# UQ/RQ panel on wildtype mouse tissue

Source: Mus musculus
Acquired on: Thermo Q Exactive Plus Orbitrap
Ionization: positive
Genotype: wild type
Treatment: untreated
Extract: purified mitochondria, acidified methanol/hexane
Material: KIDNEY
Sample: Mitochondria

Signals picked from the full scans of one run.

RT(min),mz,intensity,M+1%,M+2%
0.85,816.708,1.0e5,-,-
0.85,853.530,7.6e4,-,-
0.85,762.514,5.3e4,-,-
0.86,882.497,5.8e4,-,-
0.86,789.525,8.2e4,-,-
0.86,855.569,4.6e4,-,-
0.86,797.593,7.7e4,-,-
0.86,860.529,6.8e4,-,-
0.87,816.720,8.9e4,-,-
0.87,931.579,4.4e4,-,-
0.87,762.590,4.5e4,-,-
0.87,859.527,9.3e4,-,-
0.87,886.542,6.5e4,-,-
0.88,762.541,6.2e4,-,-
0.88,756.568,4.8e4,-,-
0.89,601.335,4.1e4,-,-
0.89,878.568,4.2e4,-,-
0.89,788.540,1.3e5,-,-
0.89,635.539,9.4e4,-,-
0.89,931.573,4.7e4,-,-
0.89,832.251,5.3e4,-,-
0.90,773.478,6.3e4,-,-
0.90,810.532,1.5e5,-,-
0.91,855.571,5.1e4,-,-
0.91,878.551,4.7e4,-,-
0.91,908.546,7.2e4,-,-
0.91,765.543,8.8e4,-,-
0.91,860.521,7.5e4,-,-
0.91,824.470,5.2e4,-,-
0.91,861.537,4.0e4,-,-
0.92,958.525,5.0e4,-,-
0.92,859.528,8.9e4,-,-
0.92,762.540,6.2e4,-,-
0.92,816.710,8.0e4,-,-
0.92,756.566,4.7e4,-,-
0.92,874.497,4.6e4,-,-
0.93,853.526,7.4e4,-,-
0.93,803.564,5.2e4,-,-
0.93,769.851,5.5e4,-,-
0.93,874.499,4.1e4,-,-
0.94,800.538,6.5e4,35,-
0.94,823.463,5.9e4,-,-
0.94,810.544,1.6e5,-,-
0.94,839.538,8.0e4,-,-
0.94,855.565,4.6e4,-,-
0.94,944.493,3.9e4,-,-
0.94,931.533,4.7e4,51,-
0.94,854.578,9.3e4,-,-
0.94,903.585,4.8e4,-,-
0.95,822.456,1.1e5,-,-
0.95,882.474,7.0e4,-,-
0.96,762.592,5.2e4,-,-
0.96,935.523,4.7e4,-,-
0.96,816.723,8.8e4,-,-
0.96,886.544,7.0e4,-,-
0.96,769.850,5.1e4,-,-
0.96,762.538,5.0e4,-,-
0.96,816.710,8.2e4,-,-
0.97,883.513,6.7e4,-,-
0.97,832.245,5.7e4,-,-
0.98,824.465,5.2e4,-,-
0.98,852.522,1.5e5,41,-
0.98,893.518,6.8e4,-,-
0.98,861.540,4.5e4,-,-
0.99,908.582,7.3e4,-,-
0.99,958.523,6.2e4,-,-
0.99,816.708,8.8e4,-,-
0.99,882.500,6.7e4,-,-
0.99,866.453,5.4e4,-,-
1.00,859.538,8.2e4,-,-
1.00,883.507,6.3e4,-,-
1.00,878.566,4.3e4,-,-
1.00,903.581,5.1e4,-,-
1.01,768.927,4.3e4,-,-
1.01,845.561,4.0e4,-,-
1.01,789.547,6.8e4,-,-
1.01,874.505,4.0e4,-,-
1.01,733.558,6.1e4,-,-
1.01,931.577,4.5e4,-,-
1.01,705.576,4.1e4,-,-
1.01,891.592,4.1e4,-,-
1.02,927.748,6.4e4,-,-
1.02,860.522,7.2e4,-,-
1.02,877.547,5.6e4,-,-
1.03,688.202,6.3e4,-,-
1.03,762.516,6.1e4,-,-
1.03,935.531,5.0e4,-,-
1.03,861.535,4.5e4,-,-
1.03,882.498,5.9e4,-,-
1.04,908.608,6.8e4,-,-
1.04,762.220,4.5e4,-,-
1.04,722.508,4.1e4,-,-
1.04,865.602,5.9e4,-,-
1.04,845.560,4.6e4,-,-
1.04,789.524,8.3e4,-,-
1.04,859.526,8.2e4,-,-
1.04,688.517,7.5e4,46,-
1.05,824.465,5.2e4,-,-
1.05,762.512,5.3e4,-,-
1.05,789.546,7.6e4,-,-
